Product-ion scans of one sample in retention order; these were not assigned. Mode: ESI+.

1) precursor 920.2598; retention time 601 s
strong (>30%): 920.254
medium (5-30%): 281.057 341.020 355.069 356.068 357.067 358.075 359.065 371.098 372.101 373.098 375.094 431.086 446.120

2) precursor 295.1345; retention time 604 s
strong (>30%): 116.968 195.036 237.083
medium (5-30%): 134.979
weak (<5%): 152.989 295.138

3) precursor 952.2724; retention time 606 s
strong (>30%): 355.070 371.101 952.272
medium (5-30%): 266.999 281.051 297.082 341.017 429.088 445.119 503.107
weak (<5%): 223.064 299.061 359.028 519.135

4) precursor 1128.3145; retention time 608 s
strong (>30%): 1128.306
medium (5-30%): 221.084 281.051 355.070 429.088 503.106 1111.283
weak (<5%): 295.103 341.017 369.121 415.036 577.122 651.140 1124.684

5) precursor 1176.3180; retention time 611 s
strong (>30%): 1176.320
medium (5-30%): 355.069 371.099 429.087 445.119
weak (<5%): 281.051 297.083 341.016 356.071 372.101 373.101 430.087 446.119 503.109

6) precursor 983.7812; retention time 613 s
strong (>30%): 983.776
medium (5-30%): 281.048 341.020 355.070 356.072 371.100 429.089 445.121
weak (<5%): 357.069 372.103 373.101 430.086 446.118 503.102

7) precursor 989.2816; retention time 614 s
strong (>30%): 355.070 371.101 989.283
medium (5-30%): 281.051 297.083 341.018 429.088 445.117 503.107
weak (<5%): 223.064 266.999 299.062 359.028 519.138

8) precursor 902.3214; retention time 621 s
strong (>30%): 597.862 902.321
medium (5-30%): 613.890
weak (<5%): 596.855 598.865 612.883 614.892

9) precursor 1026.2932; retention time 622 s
strong (>30%): 355.069 371.101 1026.290
medium (5-30%): 281.051 341.017 429.087 445.119 503.105
weak (<5%): 223.064 266.997 297.083 299.061 359.030 519.137

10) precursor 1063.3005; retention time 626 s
strong (>30%): 355.069 371.100 1063.300
medium (5-30%): 281.052 341.017 429.088 445.119 503.105
weak (<5%): 223.064 266.999 297.082 415.033 519.133 1003.267

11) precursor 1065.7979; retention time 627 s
strong (>30%): 1065.798
medium (5-30%): 281.051 341.016 355.070 356.070 357.068 371.100 372.101 373.099 429.086 430.089 445.120 446.119 447.117

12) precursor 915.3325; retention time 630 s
strong (>30%): 610.871 611.878 612.884 915.328
medium (5-30%): 609.866 613.890
weak (<5%): 614.894 912.389

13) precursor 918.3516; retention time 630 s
strong (>30%): 612.884 613.889 614.897 918.345
medium (5-30%): 611.904
weak (<5%): 615.515 615.896 915.397

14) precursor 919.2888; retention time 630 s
strong (>30%): 613.888 614.891
medium (5-30%): 612.884 615.900
weak (<5%): 916.395

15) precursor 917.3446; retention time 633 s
strong (>30%): 612.882 613.889 917.339
medium (5-30%): 611.878 614.894
weak (<5%): 610.887 914.395

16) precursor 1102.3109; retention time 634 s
strong (>30%): 1102.309
medium (5-30%): 355.069 356.070 371.100 372.101 373.099 429.086 445.119 446.119
weak (<5%): 281.050 341.018 357.068 430.088 447.119

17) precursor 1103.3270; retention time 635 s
strong (>30%): 355.069 356.071 357.068 371.102 372.102 373.098 429.088 430.089 431.086 445.119 446.120 447.118
medium (5-30%): 281.051 341.018

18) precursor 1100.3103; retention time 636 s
strong (>30%): 355.069 371.101 1100.311
medium (5-30%): 281.052 341.019 429.090 445.120 503.108
weak (<5%): 266.997 297.080 356.072 519.140 577.125 1091.810

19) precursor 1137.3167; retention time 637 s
strong (>30%): 355.070 371.101 1137.319
medium (5-30%): 281.051 341.019 429.089 445.119 503.106
weak (<5%): 223.065 267.000 297.083 356.071 415.037 519.138

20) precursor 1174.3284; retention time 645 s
strong (>30%): 371.101 1174.328
medium (5-30%): 281.051 341.018 355.070 429.090 445.118 503.106
weak (<5%): 267.002 297.080 356.069 372.106 446.118 519.135

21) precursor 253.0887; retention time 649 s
strong (>30%): 59.063 116.968 195.036
medium (5-30%): 134.978 253.089
weak (<5%): 88.937 114.953 152.989

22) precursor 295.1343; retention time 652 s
strong (>30%): 116.968 195.036 237.083
weak (<5%): 134.979 295.138

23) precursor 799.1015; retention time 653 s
strong (>30%): 217.018 411.046 605.073
medium (5-30%): 799.103
weak (<5%): 393.035 587.060

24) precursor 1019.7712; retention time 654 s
strong (>30%): 1019.774
medium (5-30%): 355.068 356.069 357.067 371.104 429.087 430.087 431.076 445.122 579.542 871.762 872.761 873.783 874.785

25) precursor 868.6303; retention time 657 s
strong (>30%): 579.533 580.535 581.538

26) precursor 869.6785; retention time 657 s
strong (>30%): 580.537 581.540 582.543
medium (5-30%): 579.533

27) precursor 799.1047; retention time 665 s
strong (>30%): 217.018 411.046 605.073
medium (5-30%): 799.102
weak (<5%): 393.037 587.060

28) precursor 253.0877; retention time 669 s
strong (>30%): 59.063 116.968 195.036
medium (5-30%): 134.979 253.089
weak (<5%): 88.938 114.953 152.989 193.003

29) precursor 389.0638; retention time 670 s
strong (>30%): 195.036
medium (5-30%): 116.968 371.054 389.063
weak (<5%): 134.979

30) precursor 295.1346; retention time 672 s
strong (>30%): 116.968 195.036 237.084
medium (5-30%): 134.978
weak (<5%): 295.136

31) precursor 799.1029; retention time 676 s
strong (>30%): 217.018 411.046 605.075
medium (5-30%): 799.100
weak (<5%): 393.036 587.062

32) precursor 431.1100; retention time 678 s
strong (>30%): 195.036 237.083
medium (5-30%): 116.968 431.110
weak (<5%): 134.979

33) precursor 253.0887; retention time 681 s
strong (>30%): 59.063 116.968 195.036
medium (5-30%): 134.979 253.089
weak (<5%): 88.937 114.953 152.989

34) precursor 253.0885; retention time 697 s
strong (>30%): 59.063 116.968 195.036
medium (5-30%): 134.978 253.089
weak (<5%): 88.938 152.989

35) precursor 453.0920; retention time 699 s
strong (>30%): 217.018 259.065 453.094

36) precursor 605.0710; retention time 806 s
strong (>30%): 217.017 411.046
medium (5-30%): 605.073

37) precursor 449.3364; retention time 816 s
strong (>30%): 59.063 449.342
medium (5-30%): 195.038 254.978 432.308
weak (<5%): 116.968 196.041 197.038 239.000 253.094 255.097 255.126 368.333 386.342

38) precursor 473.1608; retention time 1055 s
strong (>30%): 195.036 237.084
medium (5-30%): 116.968 279.095 473.165
weak (<5%): 59.063 134.979 412.966

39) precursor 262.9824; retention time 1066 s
strong (>30%): 82.999 101.009 104.992 143.019 143.055 161.066 203.076 203.112 262.981
medium (5-30%): 101.951 119.018 161.029 180.978 195.035

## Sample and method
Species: Homo sapiens
Method: positive mode
Material: lipid standards
Run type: standard
Project: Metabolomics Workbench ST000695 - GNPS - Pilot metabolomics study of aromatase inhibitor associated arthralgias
